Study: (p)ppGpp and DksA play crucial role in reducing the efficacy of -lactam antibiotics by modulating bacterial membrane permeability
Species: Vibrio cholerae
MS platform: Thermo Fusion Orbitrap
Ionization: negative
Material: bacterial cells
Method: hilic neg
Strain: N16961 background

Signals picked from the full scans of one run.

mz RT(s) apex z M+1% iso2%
809.5243 446 5.5e4 - - -
687.0076 446 5.3e4 - - -
973.0296 446 5.1e4 - - -
533.9924 446 4.9e4 - - -
802.0157 446 4.9e4 - - -
850.5258 446 4.8e4 - - -
553.9883 446 4.4e4 2 50 -
903.5083 446 4.3e4 - - -
669.4794 446 4.2e4 2 58 -
884.0181 446 3.8e4 - - -
673.0287 446 3.7e4 - - -
897.5303 446 3.7e4 - - -
955.9881 446 3.5e4 - - -
825.9767 446 3.3e4 - - -
650.4909 446 3.1e4 - - -
833.4861 446 2.9e4 - - -
912.9517 446 2.8e4 - - -
913.0393 446 2.6e4 - - -
797.5432 446 2.4e4 - - -
691.2087 446 2.2e4 - - -
127.0188 446 1.9e4 - - -
126.9841 446 1.5e4 - - -
867.4807 446 1.3e4 - - -
127.0149 446 9.6e3 - - -
616.4976 448 5.8e4 2 38 -
746.9871 448 5.3e4 - - -
140.9187 448 5.1e4 - - -
364.9609 448 4.6e4 - - -
575.4958 448 4.4e4 - - -
620.9680 448 4.3e4 - - -
140.9640 448 4.2e4 - - -
803.9630 448 4.1e4 - - -
705.9856 448 4.0e4 - - -
141.1160 448 3.9e4 - - -
717.9663 448 3.4e4 - - -
141.0868 448 3.1e4 - - -
966.0208 448 3.1e4 - - -
954.0411 448 3.0e4 - - -
814.0191 448 3.0e4 - - -
225.1108 448 2.7e4 - - -
140.8325 448 2.5e4 - - -
606.9989 448 2.4e4 - - -
141.0589 448 2.4e4 - - -
802.9540 448 2.3e4 - - -
799.0006 448 2.2e4 - - -
609.4891 448 2.1e4 - - -
141.0501 448 2.1e4 - - -
928.0337 448 1.8e4 - - -
442.0016 448 1.5e4 - - -
140.9732 448 1.5e4 - - -
222.9857 448 1.5e4 - - -
899.0141 448 1.4e4 - - -
594.9764 448 1.3e4 - - -
617.2245 448 1.3e4 - - -
404.9980 450 5.4e4 - - -
140.5738 450 5.1e4 - - -
198.9755 450 4.2e4 - - -
740.9589 450 3.0e4 - - -
623.9824 450 2.8e4 - - -
712.9632 450 2.6e4 - - -
428.9771 450 2.5e4 - - -
386.9437 450 2.4e4 - - -
494.9491 450 2.4e4 - - -
676.9647 450 2.0e4 - - -
876.9692 450 1.6e4 - - -
426.9616 451 5.1e4 - - -
368.9769 451 3.2e4 - - -
688.9444 451 2.3e4 - - -
346.9740 451 2.1e4 - - -
606.9419 451 1.8e4 - - -
630.9602 451 1.7e4 - - -
344.9584 453 4.1e4 - - -
204.9707 453 2.7e4 - - -
286.9739 453 2.6e4 - - -
466.9540 453 1.9e4 - - -
232.9656 453 1.5e4 - - -
264.9710 453 1.1e4 - - -
524.9387 455 1.9e4 - - -
458.9669 455 1.6e4 - - -
384.9510 455 1.5e4 - - -
100.9855 455 1.3e4 - - -
566.9232 455 1.2e4 - - -
646.9344 455 1.1e4 - - -
418.9486 455 1.1e4 - - -
630.9031 455 1.0e4 - - -
564.9309 455 9.9e3 - - -
442.9088 455 7.7e3 - - -
120.9486 455 6.6e3 - - -
540.9700 455 6.5e3 - - -
450.9229 455 6.4e3 - - -
380.9350 455 6.3e3 - - -
389.2911 457 3.2e4 - - -
220.9446 457 2.4e4 - - -
582.8971 457 1.3e4 - - -
482.9282 457 1.0e4 - - -
484.9197 457 1.0e4 - - -
207.0463 457 9.7e3 - - -
248.9396 457 9.7e3 - - -
622.9157 457 8.2e3 - - -
466.8964 457 7.8e3 - - -
580.9050 457 7.1e3 - - -
146.9658 457 7.0e3 - - -
524.9126 457 6.8e3 - - -
124.0421 457 6.7e3 - - -
540.8867 457 6.3e3 - - -
338.9425 457 6.2e3 - - -
368.9195 457 6.2e3 - - -
606.8587 457 6.0e3 - - -
400.9249 458 1.4e4 - - -
402.9169 458 1.4e4 - - -
320.9141 458 1.3e4 - - -
500.8937 458 1.0e4 - - -
540.9124 458 9.6e3 - - -
141.0009 458 7.2e3 - - -
143.9154 458 6.8e3 - - -
360.9065 458 6.1e3 - - -
322.9112 458 5.5e3 - - -
278.9035 458 5.4e3 - - -
540.8294 458 5.4e3 - - -
442.9355 460 1.8e4 - - -
318.9218 460 1.6e4 - - -
118.9516 460 1.3e4 - - -
458.8837 460 9.0e3 - - -
143.9784 460 6.9e3 - - -
276.9499 460 6.6e3 - - -
478.9121 460 6.2e3 - - -
404.9143 460 5.2e3 - - -
564.8734 460 5.1e3 - - -
654.8379 460 5.0e3 - - -
94.9249 462 2.4e4 - - -
336.9453 462 1.4e4 - - -
384.8937 462 9.1e3 - - -
229.0119 462 8.7e3 - - -
332.0593 462 8.5e3 - - -
434.9223 462 8.3e3 - - -
390.2945 462 8.2e3 - - -
574.8272 462 6.5e3 - - -
240.9080 462 6.4e3 - - -
134.0471 464 5.6e4 - - -
434.2663 464 1.9e4 - - -
376.9637 464 1.9e4 - - -
294.9606 464 1.6e4 - - -
418.8909 464 1.2e4 - - -
396.9089 464 1.0e4 - - -
516.8677 464 1.0e4 - - -
598.8713 464 9.8e3 - - -
338.8852 464 8.0e3 - - -
638.8894 464 6.6e3 - - -
556.8606 464 6.3e3 - - -
296.9528 464 6.2e3 - - -
134.8648 464 6.1e3 - - -
580.8476 464 5.5e3 - - -
180.0877 464 5.4e3 - - -
360.9324 465 2.6e4 - - -
352.9192 465 1.6e4 - - -
254.9422 465 1.1e4 - - -
298.9318 465 8.6e3 - - -
280.9274 465 7.1e3 - - -
498.9020 465 7.1e3 - - -
171.0063 465 6.9e3 - - -
420.8885 465 6.8e3 - - -
356.1036 465 5.6e3 - - -
452.8938 465 5.5e3 - - -
312.9009 465 5.5e3 - - -
492.8240 465 5.5e3 - - -
394.9297 465 5.1e3 - - -
238.9108 467 1.8e4 - - -
146.0457 467 1.2e4 - - -
614.8453 467 8.8e3 - - -
400.8674 467 7.1e3 - - -
214.8663 467 6.5e3 - - -
274.8874 467 6.3e3 - - -
264.9136 467 6.0e3 - - -
154.0621 469 1.9e4 - - -
259.0226 469 1.8e4 - - -
294.8773 469 9.6e3 - - -
416.8989 469 9.3e3 - - -
111.0086 469 6.4e3 - - -
576.8891 469 6.4e3 - - -
518.8656 469 5.8e3 - - -
482.8707 469 5.2e3 - - -
394.8463 469 5.2e3 - - -
236.9186 471 2.5e4 - - -
336.8880 471 1.9e4 - - -
354.9166 471 6.1e3 - - -
474.8574 471 5.9e3 - - -
220.8873 473 7.6e3 - - -
112.0232 473 6.7e3 - - -
494.8860 473 6.1e3 - - -
494.8210 473 5.9e3 - - -
596.8791 473 5.7e3 - - -
356.8905 473 5.2e3 - - -
92.9278 474 3.3e4 - - -
392.8544 474 8.7e3 - - -
128.9594 474 7.6e3 - - -
225.1861 474 6.8e3 - - -
135.0310 474 5.8e3 - - -
121.0293 476 5.7e4 - - -
270.9161 476 1.3e4 - - -
410.8203 476 6.4e3 - - -
